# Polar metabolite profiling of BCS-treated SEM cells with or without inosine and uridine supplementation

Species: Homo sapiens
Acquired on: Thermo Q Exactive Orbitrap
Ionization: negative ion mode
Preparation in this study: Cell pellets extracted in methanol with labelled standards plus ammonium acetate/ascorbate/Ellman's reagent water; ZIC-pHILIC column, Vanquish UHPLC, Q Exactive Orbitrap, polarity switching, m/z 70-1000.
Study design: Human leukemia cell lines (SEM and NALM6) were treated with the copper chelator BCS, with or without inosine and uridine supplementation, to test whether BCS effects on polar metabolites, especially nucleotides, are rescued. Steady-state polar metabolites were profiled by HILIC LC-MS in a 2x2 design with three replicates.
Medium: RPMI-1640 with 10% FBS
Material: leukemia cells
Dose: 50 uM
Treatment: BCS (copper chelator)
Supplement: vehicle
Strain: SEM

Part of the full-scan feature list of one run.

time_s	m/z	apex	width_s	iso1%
584	152.990	1.5e6	8	-
584	88.988	1.4e6	6	-
584	138.987	1.3e6	7	-
584	190.037	1.1e6	5	-
584	71.014	1.0e6	16	-
584	320.062	1.0e6	13	-
584	337.041	1.0e6	17	11
584	396.971	8.7e5	8	-
584	229.987	8.2e5	7	-
584	175.018	7.9e5	23	-
584	601.070	7.8e5	13	-
584	175.034	7.5e5	10	-
584	350.975	7.3e5	6	-
584	397.964	7.2e5	15	-
584	175.019	6.9e5	6	-
584	380.052	6.1e5	19	-
584	364.053	5.6e5	7	-
584	294.083	5.4e5	12	-
584	110.992	5.1e5	5	-
584	78.959	4.5e5	16	-
584	293.051	3.9e5	23	-
584	131.000	3.8e5	14	-
584	426.070	3.5e5	9	-
584	351.057	3.4e5	13	-
584	383.064	3.1e5	9	-
584	349.041	3.0e5	8	-
584	122.992	2.9e5	8	-
584	407.082	2.9e5	26	-
584	116.037	2.0e5	48	-
584	451.051	1.9e5	21	-
584	174.042	1.9e5	22	-
584	175.012	1.9e5	6	-
584	273.073	1.8e5	10	-
584	410.959	1.7e5	24	-
584	86.025	1.4e5	50	-
584	154.982	1.3e5	38	-
584	201.053	1.2e5	14	-
584	205.036	1.2e5	20	-
584	549.091	1.1e5	24	-
584	151.982	1.1e5	21	-
584	277.995	9.4e4	10	-
584	421.042	9.1e4	15	-
584	346.057	8.3e4	8	-
584	469.083	7.9e4	7	-
585	376.021	1.4e6	14	-
585	332.031	9.8e5	13	-
585	133.021	3.0e5	12	-
585	203.001	2.1e5	14	-
585	198.987	1.7e5	17	-
585	131.017	1.2e5	27	-
585	365.017	9.7e4	10	-
585	133.007	9.0e4	9	-
586	350.041	1.1e6	13	-
586	305.032	7.2e5	13	14
586	307.989	6.7e5	8	24
586	308.981	4.4e5	7	-
586	426.937	4.0e5	29	-
586	570.997	4.0e5	10	-
586	260.993	2.9e5	7	-
586	125.026	2.9e5	21	-
586	159.012	2.7e5	10	-
586	181.061	2.7e5	15	-
586	321.985	1.7e5	10	-
586	572.977	1.5e5	13	-
586	491.048	9.0e4	17	-
586	368.966	6.9e4	12	-
587	317.032	1.6e6	12	15
587	259.984	1.2e6	6	-
587	564.964	5.7e5	5	-
587	309.046	5.4e5	16	-
587	360.026	5.3e5	14	-
587	316.036	3.8e5	10	-
587	276.987	3.3e5	8	-
587	172.959	3.2e5	12	-
587	116.008	3.2e5	13	-
587	492.942	3.0e5	15	-
587	239.078	2.7e5	16	-
587	481.064	2.4e5	15	-
587	174.965	2.1e5	10	-
587	555.065	2.1e5	17	-
587	513.090	1.7e5	21	-
587	215.033	1.7e5	16	-
587	187.026	1.4e5	29	-
587	405.048	1.3e5	10	-
587	345.023	1.3e5	8	-
587	287.041	1.3e5	14	-
587	201.022	1.2e5	30	-
587	321.064	1.2e5	7	-
587	278.998	1.1e5	16	-
587	527.069	1.1e5	8	-
587	365.072	9.6e4	10	-
587	119.018	7.1e4	6	-
587	464.073	6.9e4	8	-
589	274.025	5.2e5	9	-
589	362.005	4.3e5	13	-
589	131.036	2.3e5	17	-
589	445.053	1.9e5	10	-
589	247.027	1.6e5	10	-
589	407.063	1.4e5	15	-
589	397.079	1.4e5	12	-
589	156.014	1.0e5	9	-
589	340.203	8.1e4	10	-
589	313.004	7.9e4	8	-
589	291.017	5.9e4	8	-
590	161.047	1.2e6	17	-
590	318.015	7.6e5	12	-
590	201.039	2.6e5	10	-
590	277.037	2.5e5	19	-
590	304.036	2.0e5	12	-
590	279.072	1.8e5	29	-
590	465.069	1.6e5	13	-
590	133.022	1.4e5	9	-
590	437.074	1.2e5	22	-
590	320.031	8.9e4	9	-
590	137.029	8.7e4	8	-
591	359.007	2.8e5	8	-
591	141.021	2.4e5	23	-
591	347.002	2.1e5	8	-
591	463.053	1.5e5	14	-
591	463.072	1.4e5	21	-
591	229.036	1.4e5	26	-
591	221.067	1.4e5	8	-
591	483.080	1.2e5	15	-
591	382.965	9.3e4	5	-
591	197.978	8.5e4	14	-
591	520.062	7.1e4	6	-
592	365.036	1.4e6	13	17
592	467.085	3.8e5	9	-
592	539.069	3.3e5	22	20
592	521.059	2.9e5	15	-
592	315.017	2.7e5	8	-
592	395.063	2.5e5	17	-
592	321.027	2.5e5	19	-
592	373.022	2.4e5	13	-
592	381.067	2.3e5	29	-
592	493.064	2.0e5	22	-
592	579.102	1.9e5	12	-
592	150.981	9.0e4	7	-
592	404.028	8.9e4	7	-
592	203.021	8.4e4	15	-
592	181.015	7.0e4	8	-
592	363.026	6.5e4	8	-
593	348.026	1.3e6	17	-
593	303.036	7.4e5	20	-
593	174.014	3.4e5	26	-
593	177.041	1.8e5	27	-
593	507.043	1.5e5	10	-
593	406.043	1.5e5	17	-
593	100.986	1.5e5	30	-
593	343.007	1.1e5	7	-
593	188.021	7.6e4	8	-
593	237.125	6.9e4	6	-
594	321.046	1.1e6	15	-
594	389.017	7.7e5	12	-
594	537.053	5.2e5	10	-
594	297.883	2.9e5	23	-
594	461.057	2.6e5	16	-
594	427.042	2.3e5	9	-
594	509.059	2.1e5	15	-
594	388.021	2.1e5	9	-
594	578.960	1.8e5	35	-
594	307.031	1.7e5	20	-
594	171.031	1.5e5	23	-
594	198.005	1.2e5	22	-
594	336.327	1.2e5	15	-
594	179.066	1.1e5	14	-
594	162.050	1.0e5	8	-
594	426.982	5.1e4	8	-
596	409.032	2.1e5	8	-
596	129.057	9.3e4	16	-
596	151.995	9.2e4	9	-
596	215.020	7.0e4	8	-
597	190.013	1.5e5	6	-
597	195.031	1.1e5	8	-
597	111.021	6.7e4	8	-
598	289.033	5.5e5	15	-
598	72.993	4.3e5	6	-
599	477.069	2.1e5	22	-
599	257.030	1.6e5	15	-
599	213.041	1.5e5	12	-
599	390.021	1.1e5	8	-
599	381.037	1.1e5	7	-
600	459.000	7.6e5	12	-
600	322.980	1.1e5	33	-
601	426.031	7.5e5	12	-
601	217.036	6.3e5	17	-
601	207.004	4.5e5	12	-
601	78.959	3.0e5	8	-
601	247.046	2.2e5	36	-
601	480.982	1.7e5	14	-
601	114.057	1.1e5	31	-
603	134.990	1.3e6	6	-
603	72.993	8.0e5	5	-
603	135.046	4.8e5	15	-
603	135.020	4.7e5	21	-
603	423.069	3.1e5	6	-
603	101.005	2.6e5	26	-
603	206.938	2.4e5	14	-
603	308.051	1.4e5	8	-
603	244.971	1.3e5	10	-
